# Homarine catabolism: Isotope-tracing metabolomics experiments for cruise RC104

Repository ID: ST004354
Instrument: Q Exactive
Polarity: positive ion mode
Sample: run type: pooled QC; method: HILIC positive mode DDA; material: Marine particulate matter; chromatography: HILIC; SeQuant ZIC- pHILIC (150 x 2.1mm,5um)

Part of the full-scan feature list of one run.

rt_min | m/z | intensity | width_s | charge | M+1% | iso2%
24.65 | 811.8031 | 5.7e5 | 33 | - | - | -
24.65 | 801.8153 | 3.9e5 | 37 | - | - | -
24.65 | 864.7850 | 3.6e5 | 17 | - | - | -
24.65 | 675.3404 | 3.5e5 | 32 | 2 | 67 | -
24.65 | 623.8291 | 2.7e5 | 18 | - | - | -
24.65 | 101.0714 | 2.5e5 | 6 | - | - | -
24.65 | 495.8831 | 2.1e5 | 6 | - | - | -
24.65 | 686.3311 | 1.7e5 | 18 | 2 | 83 | -
24.65 | 677.8147 | 1.2e5 | 22 | - | - | -
24.66 | 74.0607 | 9.7e5 | 4 | - | - | -
24.66 | 643.8385 | 7.0e5 | 34 | - | - | -
24.66 | 717.3316 | 4.1e5 | 21 | 2 | 102 | -
24.66 | 119.0817 | 2.4e5 | 5 | - | - | -
24.66 | 519.8377 | 1.8e5 | 22 | - | - | -
24.66 | 605.7925 | 1.1e5 | 17 | - | - | -
24.67 | 402.8823 | 4.5e6 | 48 | - | - | -
24.67 | 236.0715 | 1.7e6 | 35 | - | - | -
24.67 | 508.8468 | 1.2e6 | 38 | - | - | -
24.67 | 842.8032 | 1.1e6 | 32 | - | - | -
24.67 | 685.8297 | 9.1e5 | 26 | 1 | 16 | -
24.67 | 622.3583 | 6.0e5 | 32 | - | - | -
24.67 | 779.8336 | 3.2e5 | 36 | - | - | -
24.67 | 832.3139 | 3.2e5 | 20 | - | - | -
24.67 | 170.9503 | 3.1e5 | 21 | - | - | -
24.67 | 393.8641 | 3.1e5 | 20 | - | - | -
24.67 | 652.8567 | 2.4e5 | 12 | - | - | -
24.67 | 466.8557 | 1.9e5 | 21 | - | - | -
24.67 | 538.3759 | 1.8e5 | 22 | - | - | -
24.67 | 98.0717 | 1.7e5 | 6 | - | - | -
24.67 | 360.8778 | 1.7e5 | 21 | - | - | -
24.67 | 866.7572 | 9.8e4 | 31 | - | - | -
24.67 | 124.0413 | 9.1e4 | 7 | - | - | -
24.69 | 663.8478 | 2.7e6 | 37 | - | - | -
24.69 | 676.8114 | 7.9e5 | 39 | - | - | -
24.69 | 601.8474 | 7.6e5 | 34 | - | - | -
24.69 | 727.8208 | 7.4e5 | 31 | 1 | 15 | -
24.69 | 853.7941 | 5.8e5 | 31 | 1 | 21 | -
24.69 | 760.7941 | 3.4e5 | 34 | - | - | -
24.69 | 780.8030 | 3.3e5 | 27 | 1 | 18 | -
24.69 | 539.8470 | 3.1e5 | 18 | - | - | -
24.69 | 420.8670 | 2.9e5 | 34 | - | - | -
24.69 | 720.7756 | 2.8e5 | 36 | - | - | -
24.69 | 497.8558 | 2.2e5 | 20 | - | - | -
24.69 | 634.8517 | 1.8e5 | 30 | - | - | -
24.69 | 603.8199 | 1.4e5 | 26 | - | - | -
24.70 | 747.8300 | 1.8e6 | 36 | 1 | 17 | -
24.70 | 698.7933 | 5.3e5 | 37 | - | - | -
24.70 | 759.3228 | 4.1e5 | 17 | 2 | 51 | -
24.70 | 790.3230 | 3.8e5 | 25 | - | - | -
24.70 | 413.8602 | 3.2e5 | 19 | - | - | -
24.70 | 644.3402 | 2.0e5 | 11 | - | - | -
24.70 | 718.8022 | 1.9e5 | 16 | - | - | -
24.70 | 667.7925 | 1.1e5 | 21 | - | - | -
24.70 | 655.3305 | 1.1e5 | 11 | - | - | -
24.70 | 611.3671 | 7.5e4 | 18 | - | - | -
24.71 | 748.3318 | 4.1e5 | 37 | - | - | -
24.71 | 749.8026 | 2.3e5 | 12 | - | - | -
24.71 | 128.8171 | 1.7e5 | 27 | - | - | -
24.71 | 854.2957 | 1.5e5 | 14 | 2 | 79 | -
24.71 | 111.0395 | 1.1e5 | 10 | - | - | -
24.71 | 824.7668 | 1.0e5 | 11 | - | - | -
24.73 | 486.8648 | 3.5e6 | 42 | - | - | -
24.73 | 592.8032 | 5.9e5 | 35 | - | - | -
24.73 | 275.9136 | 5.8e5 | 49 | - | - | -
24.73 | 636.7930 | 5.2e5 | 35 | - | - | -
24.73 | 706.3406 | 5.2e5 | 34 | - | - | -
24.73 | 612.8385 | 4.2e5 | 26 | 1 | 20 | -
24.73 | 475.8738 | 2.7e5 | 4 | - | - | -
24.73 | 843.8053 | 2.6e5 | 18 | - | - | -
24.73 | 665.8208 | 2.6e5 | 20 | - | - | -
24.73 | 844.7759 | 2.5e5 | 20 | - | - | -
24.73 | 128.9261 | 2.0e5 | 10 | - | - | -
24.73 | 764.7388 | 1.8e5 | 32 | - | - | -
24.73 | 833.7850 | 1.7e5 | 24 | - | - | -
24.73 | 129.0314 | 1.7e5 | 14 | - | - | -
24.73 | 865.2867 | 1.3e5 | 15 | - | - | -
24.73 | 739.3130 | 1.1e5 | 14 | - | - | -
24.73 | 625.8020 | 8.1e4 | 6 | - | - | -
24.74 | 716.8298 | 3.8e6 | 37 | - | - | -
24.74 | 621.8565 | 2.6e6 | 36 | - | - | -
24.74 | 831.8124 | 1.2e6 | 37 | 1 | 16 | -
24.74 | 862.8124 | 1.2e6 | 40 | 1 | 16 | 9
24.74 | 537.8743 | 8.4e5 | 33 | - | - | -
24.74 | 614.8110 | 6.5e5 | 36 | 1 | 9 | -
24.74 | 82.0269 | 6.5e5 | 37 | - | - | -
24.74 | 664.3494 | 5.0e5 | 38 | 1 | 18 | -
24.74 | 128.8764 | 4.5e5 | 12 | - | - | -
24.74 | 506.8741 | 3.9e5 | 26 | - | - | -
24.74 | 466.8423 | 3.8e5 | 32 | - | - | -
24.74 | 633.3492 | 3.4e5 | 26 | - | - | -
24.74 | 801.3139 | 3.3e5 | 29 | - | - | -
24.74 | 580.3672 | 3.2e5 | 21 | 2 | 73 | -
24.74 | 581.8381 | 3.0e5 | 24 | - | - | -
24.74 | 874.3049 | 2.8e5 | 20 | 2 | 78 | -
24.74 | 791.7932 | 2.3e5 | 11 | - | - | -
24.74 | 655.8326 | 1.9e5 | 14 | - | - | -
24.74 | 237.0748 | 1.9e5 | 27 | - | - | -
24.74 | 698.7673 | 1.9e5 | 26 | - | - | -
24.74 | 541.8197 | 1.7e5 | 28 | - | - | -
24.74 | 728.3222 | 1.7e5 | 14 | - | - | -
